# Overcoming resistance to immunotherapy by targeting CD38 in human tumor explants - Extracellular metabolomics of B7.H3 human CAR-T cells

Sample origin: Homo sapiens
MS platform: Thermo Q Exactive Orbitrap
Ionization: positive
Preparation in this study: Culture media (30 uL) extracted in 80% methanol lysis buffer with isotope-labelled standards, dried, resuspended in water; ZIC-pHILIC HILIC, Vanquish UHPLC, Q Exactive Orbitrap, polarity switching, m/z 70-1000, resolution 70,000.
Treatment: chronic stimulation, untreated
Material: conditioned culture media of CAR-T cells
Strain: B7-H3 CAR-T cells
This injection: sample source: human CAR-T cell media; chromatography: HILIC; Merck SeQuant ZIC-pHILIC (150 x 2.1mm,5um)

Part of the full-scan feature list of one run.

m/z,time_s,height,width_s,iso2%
273.119,310,9.1e5,13,-
211.118,310,8.8e5,16,-
510.227,310,8.3e5,11,-
294.172,310,7.5e5,26,-
412.129,310,5.4e5,20,-
226.069,310,5.1e5,11,-
511.138,310,4.8e5,15,-
124.057,310,4.3e5,14,-
190.071,310,4.2e5,23,-
414.121,311,2.3e6,17,-
258.134,311,2.3e6,31,-
137.040,311,1.6e6,14,-
127.056,311,1.5e6,16,-
410.181,311,1.5e6,16,-
139.098,311,1.3e6,16,-
123.081,311,1.3e6,14,-
248.094,311,1.2e6,21,-
195.077,311,1.1e6,17,-
118.067,311,5.4e5,16,-
218.103,311,4.5e5,18,-
84.044,311,4.4e5,31,-
283.140,311,4.4e5,25,-
340.141,311,4.2e5,10,-
168.139,311,4.1e5,36,-
285.125,311,4.0e5,15,-
156.051,311,3.8e5,15,-
201.074,311,3.5e5,11,-
282.118,311,3.4e5,17,-
102.055,312,1.4e6,18,-
409.185,312,1.3e6,16,-
242.114,312,1.3e6,24,-
240.109,312,1.3e6,9,-
88.076,312,7.9e5,40,-
126.055,312,7.5e5,23,-
151.087,312,5.5e5,24,-
261.040,312,4.6e5,15,-
145.048,312,4.2e5,15,-
74.097,312,4.2e5,21,-
288.092,312,4.0e5,14,-
165.066,312,3.4e5,20,-
101.041,313,2.1e6,13,-
413.125,313,1.9e6,17,-
292.125,313,1.8e6,16,-
137.050,313,1.4e6,16,-
149.064,313,1.4e6,25,-
273.084,313,1.2e6,11,-
308.155,313,1.1e6,16,-
315.103,313,8.3e5,11,-
214.073,313,7.3e5,9,-
168.066,313,7.1e5,17,-
176.092,313,6.6e5,26,-
141.071,313,6.5e5,15,-
100.044,313,5.3e5,14,-
186.160,313,4.1e5,16,-
126.060,313,3.9e5,13,-
119.090,313,3.7e5,11,-
172.061,315,3.5e6,5,-
291.119,315,3.5e6,17,-
209.118,315,3.2e6,15,-
295.066,315,2.8e6,16,-
166.098,315,2.8e6,17,-
142.067,315,2.4e6,14,-
157.067,315,2.4e6,15,-
192.092,315,2.1e6,14,-
257.077,315,2.0e6,5,-
112.087,315,1.9e6,6,-
218.139,315,1.3e6,6,-
113.071,315,1.2e6,8,-
466.176,315,1.2e6,8,-
175.077,315,1.2e6,16,-
157.097,315,1.1e6,5,-
117.085,315,9.9e5,5,-
183.077,315,8.5e5,22,-
109.076,315,7.5e5,17,-
140.082,315,7.2e5,13,-
149.071,315,6.8e5,18,-
138.055,315,6.6e5,9,-
243.098,315,6.3e5,8,-
97.076,315,6.2e5,18,-
98.071,315,5.9e5,11,-
364.136,315,5.2e5,10,-
183.069,315,4.8e5,13,-
202.180,315,4.8e5,14,-
136.087,315,4.7e5,22,-
101.071,315,4.7e5,25,-
211.072,315,4.2e5,20,-
415.123,315,4.1e5,15,-
109.101,315,3.6e5,26,-
98.060,315,3.5e5,9,-
240.143,315,3.5e5,26,-
228.098,316,1.4e6,13,-
124.063,316,1.1e6,18,-
119.035,316,7.1e5,18,-
256.093,316,4.3e5,40,-
242.285,316,4.1e5,8,-
283.122,316,3.9e5,32,-
144.051,316,3.4e5,8,-
142.050,317,1.7e6,21,-
185.056,317,8.1e5,13,-
178.072,317,6.0e5,14,-
89.071,317,5.2e5,14,-
137.042,318,1.9e6,11,-
509.218,318,1.5e6,61,-
200.055,318,9.0e5,20,-
124.040,318,6.4e5,24,-
156.071,318,5.4e5,16,-
289.139,318,5.3e5,18,-
234.097,318,5.3e5,17,-
175.096,318,5.0e5,11,-
110.035,318,4.7e5,16,-
87.064,318,3.8e5,23,-
273.125,319,2.9e6,10,-
424.216,319,2.3e6,9,-
262.165,319,1.3e6,21,-
398.128,319,6.9e5,9,-
428.157,319,6.7e5,8,-
272.129,319,6.3e5,11,-
134.081,319,5.7e5,16,-
174.089,319,5.6e5,15,-
284.124,319,4.9e5,23,-
187.144,319,4.0e5,21,-
175.002,320,2.7e6,20,-
324.183,320,1.3e6,9,-
423.220,320,1.2e6,8,-
241.082,320,6.4e5,25,-
160.061,320,5.9e5,28,-
137.088,320,4.9e5,13,-
266.104,322,1.0e6,8,-
169.097,322,1.0e6,28,-
132.142,322,1.0e6,5,-
108.068,322,4.1e5,13,-
148.097,324,9.8e5,17,-
86.093,325,1.2e6,5,-
120.045,325,4.2e5,20,-
380.172,325,4.0e5,9,-
316.137,326,3.3e6,41,-
111.055,326,1.4e6,16,-
136.076,326,1.3e6,24,-
417.109,326,5.0e5,33,-
115.123,326,4.1e5,51,-
132.094,327,2.5e6,9,-
144.102,327,2.4e6,22,-
192.066,327,2.1e6,20,-
258.108,327,1.2e6,20,-
420.150,327,7.8e5,28,-
146.060,327,6.9e5,14,-
270.146,327,4.3e5,9,-
343.064,327,4.3e5,24,-
178.123,327,3.6e5,20,-
126.066,328,1.7e6,23,-
291.170,328,1.0e6,20,-
132.091,328,1.0e6,5,-
102.066,328,7.6e5,16,-
319.116,328,5.6e5,16,-
436.163,328,4.3e5,6,-
210.080,328,3.5e5,38,-
245.150,331,1.6e6,21,-
87.094,331,1.2e6,16,-
217.097,331,1.0e6,18,-
86.118,331,6.5e5,16,-
231.074,331,4.7e5,10,-
291.082,331,4.7e5,13,-
86.088,332,5.0e5,13,-
86.090,332,3.4e5,11,-
132.112,334,1.1e6,18,-
269.125,334,6.4e5,16,-
200.165,335,2.9e6,50,-
138.116,335,1.4e6,16,-
132.085,335,1.4e6,7,-
132.062,336,2.5e6,11,-
132.110,336,1.9e6,17,-
91.107,336,4.2e5,21,-
75.032,336,4.1e5,16,-
329.095,336,3.9e5,9,-
84.045,336,3.3e5,24,-
230.114,338,2.9e6,21,-
221.092,338,1.4e6,33,-
129.105,338,4.2e5,13,-
244.154,338,4.0e5,17,-
132.144,339,9.1e5,10,-
151.144,339,6.3e5,10,-
227.086,339,5.1e5,11,-
76.076,340,3.3e6,8,-
307.113,340,1.2e6,16,-
285.108,340,3.5e5,16,-
370.234,341,1.7e6,54,-
175.119,341,7.9e5,42,-
687.215,341,5.2e5,23,-
147.077,341,4.5e5,30,-
249.108,341,4.2e5,23,-
187.144,341,4.0e5,13,-
201.168,341,3.9e5,31,-
197.092,341,3.9e5,23,-
153.066,342,1.7e6,22,-
127.087,342,1.5e6,5,-
526.223,342,1.5e6,32,-
320.134,342,1.1e6,21,-
206.127,342,5.1e5,14,-
315.119,342,3.9e5,20,-
98.071,342,3.7e5,6,-
